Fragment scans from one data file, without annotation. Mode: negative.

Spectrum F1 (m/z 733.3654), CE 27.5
59.0125; I=48 / 71.0126; I=20 / 85.0283; I=9 / 89.0231; I=14
101.0232; I=12 / 119.0855; I=27 / 150.0315; I=10 / 163.0755; I=13
327.1454; I=32 / 345.1554; I=100

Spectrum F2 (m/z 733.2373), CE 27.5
455.1746; I=10 / 457.1891; I=17 / 473.1839; I=15 / 511.1611; I=12
512.1324; I=29 / 526.1490; I=18 / 527.1570; I=16 / 614.2023; I=100
615.2069; I=39 / 646.1912; I=16

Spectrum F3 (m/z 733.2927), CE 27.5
59.0125; I=100 / 71.0126; I=36 / 85.0283; I=15 / 89.0233; I=15
96.9591; I=12 / 101.0233; I=17 / 113.0234; I=22 / 525.2701; I=12
543.2806; I=45 / 561.2892; I=15

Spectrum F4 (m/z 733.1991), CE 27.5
71.0126; I=97 / 115.0027; I=32 / 139.1116; I=12 / 183.1022; I=100
255.0305; I=15 / 271.0247; I=30 / 299.1133; I=27 / 300.0276; I=54
301.0348; I=33 / 433.0778; I=73

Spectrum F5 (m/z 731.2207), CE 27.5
60.9918; I=19 / 87.0075; I=10 / 88.9868; I=100 / 89.0232; I=19
481.1519; I=16 / 514.1484; I=8 / 555.1888; I=38 / 556.1907; I=8
572.1542; I=6 / 659.2371; I=23

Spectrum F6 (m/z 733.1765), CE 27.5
59.0125; I=38 / 71.0126; I=20 / 125.0232; I=14 / 135.0443; I=25
227.0348; I=29 / 255.0297; I=46 / 284.0321; I=46 / 285.0405; I=52
301.0719; I=15 / 431.0978; I=100

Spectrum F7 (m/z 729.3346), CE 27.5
59.0126; I=100 / 71.0126; I=33 / 73.0283; I=13 / 85.0283; I=16
89.0231; I=9 / 101.0232; I=13 / 121.1014; I=7 / 311.1502; I=15
329.1604; I=26 / 331.1765; I=11

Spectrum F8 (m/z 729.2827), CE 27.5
59.0126; I=16 / 71.0126; I=22 / 75.0075; I=19 / 85.0284; I=20
99.0077; I=14 / 113.0234; I=15 / 167.1433; I=22 / 211.1333; I=22
229.1442; I=56 / 729.2819; I=100

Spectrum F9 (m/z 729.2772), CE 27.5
121.0284; I=17 / 164.0470; I=15 / 165.0548; I=26 / 175.0029; I=23
190.0264; I=55 / 205.0500; I=69 / 223.0604; I=17 / 361.1656; I=56
367.1032; I=100 / 729.2749; I=23

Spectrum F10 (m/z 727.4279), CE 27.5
59.0125; I=22 / 171.1018; I=93 / 172.1054; I=4 / 209.1178; I=4
235.0821; I=4 / 253.0927; I=9 / 277.2172; I=100 / 278.2206; I=9
281.2489; I=5

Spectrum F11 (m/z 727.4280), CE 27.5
59.0126; I=14 / 171.1018; I=100 / 172.1052; I=4 / 253.0924; I=4
277.2173; I=42 / 278.2210; I=4

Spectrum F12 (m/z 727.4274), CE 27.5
59.0125; I=43 / 71.0124; I=7 / 151.1118; I=5 / 169.1226; I=38
171.1019; I=97 / 213.1129; I=5 / 231.1229; I=5 / 277.2174; I=35
709.4161; I=7 / 727.4271; I=100

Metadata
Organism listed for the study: Albizia julibrissin
Instrument: Q Exactive
Project: Reference metabolome of Albizia julibrissin, several tissues, redundant spectra removed
